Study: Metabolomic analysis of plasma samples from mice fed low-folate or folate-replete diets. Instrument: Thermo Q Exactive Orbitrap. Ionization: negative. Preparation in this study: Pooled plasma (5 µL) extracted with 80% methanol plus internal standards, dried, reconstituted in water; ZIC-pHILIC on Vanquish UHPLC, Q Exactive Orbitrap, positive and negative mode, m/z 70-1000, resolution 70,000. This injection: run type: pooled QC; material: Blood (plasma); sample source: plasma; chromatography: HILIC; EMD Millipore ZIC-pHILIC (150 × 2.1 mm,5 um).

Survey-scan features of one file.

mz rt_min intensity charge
125.900 0.29 7.4e4 -
117.929 0.39 5.1e4 -
192.912 0.43 4.7e4 -
116.929 0.53 3.7e5 -
105.936 0.68 2.2e5 -
79.957 0.68 4.5e4 -
79.957 0.82 4.1e4 -
79.957 1.00 4.3e4 -
196.867 1.24 1.8e5 -
194.869 1.26 2.3e5 -
214.833 1.26 1.7e5 -
216.831 1.26 6.6e4 -
294.766 1.26 3.7e4 -
139.007 1.28 4.4e5 -
212.835 1.32 1.6e5 -
198.865 1.36 5.6e4 -
107.934 1.40 1.4e5 -
203.835 1.42 9.4e4 -
292.892 1.42 7.4e4 -
79.957 1.42 4.6e4 -
207.830 1.45 4.4e4 -
205.833 1.47 1.0e5 -
367.013 1.49 3.9e5 2
365.016 1.49 2.3e5 2
368.012 1.49 1.8e5 2
169.834 1.49 7.1e4 -
167.837 1.49 6.7e4 -
297.093 1.49 5.4e4 -
298.083 1.50 2.3e5 2
132.057 1.50 1.3e5 -
907.539 1.50 7.9e4 -
289.078 1.50 6.2e4 -
298.102 1.50 5.6e4 -
671.073 1.52 1.5e5 1
667.079 1.52 1.3e5 -
901.370 1.52 1.3e5 -
462.258 1.52 1.1e5 -
95.283 1.52 7.1e4 -
315.073 1.52 6.7e4 -
369.011 1.52 5.3e4 -
290.077 1.52 5.2e4 -
98.398 1.54 3.9e5 -
279.735 1.54 3.2e5 -
534.303 1.54 3.2e5 1
909.555 1.54 2.6e5 1
745.508 1.54 2.4e5 -
881.525 1.54 2.3e5 -
669.076 1.54 2.1e5 -
98.510 1.54 2.0e5 -
736.523 1.54 2.0e5 1
266.226 1.54 1.7e5 2
773.540 1.54 1.6e5 -
590.448 1.54 1.5e5 -
653.304 1.54 1.5e5 -
911.568 1.54 1.4e5 -
618.481 1.54 1.4e5 -
98.396 1.54 1.3e5 -
529.217 1.54 1.2e5 -
461.250 1.54 1.1e5 -
280.113 1.54 9.1e4 -
506.272 1.54 8.5e4 -
929.363 1.54 7.2e4 -
276.210 1.54 7.2e4 -
588.469 1.54 6.9e4 -
406.278 1.54 6.1e4 -
626.274 1.56 3.2e5 1
561.491 1.56 3.2e5 -
473.283 1.56 3.0e5 -
434.310 1.56 2.7e5 -
264.210 1.56 2.7e5 -
533.458 1.56 2.2e5 -
531.442 1.56 1.6e5 -
574.455 1.56 1.4e5 -
771.523 1.56 1.3e5 1
527.411 1.56 1.2e5 -
284.296 1.56 8.7e4 -
571.439 1.56 7.9e4 -
72.703 1.56 7.0e4 -
96.735 1.56 6.5e4 -
833.523 1.58 4.1e5 1
282.280 1.58 3.6e5 -
456.275 1.58 2.2e5 -
890.560 1.58 1.9e5 1
339.328 1.58 1.4e5 -
531.214 1.58 1.2e5 -
93.732 1.58 1.1e5 -
836.548 1.58 1.0e5 -
553.427 1.58 9.8e4 -
225.796 1.58 9.6e4 -
724.505 1.58 8.7e4 -
769.507 1.58 7.9e4 -
576.474 1.58 7.8e4 -
367.359 1.58 7.6e4 -
313.079 1.58 6.9e4 -
549.453 1.58 5.5e4 -
284.260 1.60 4.6e5 -
501.396 1.60 3.8e5 -
328.286 1.60 2.9e5 -
277.720 1.60 2.9e5 -
738.511 1.60 2.4e5 -
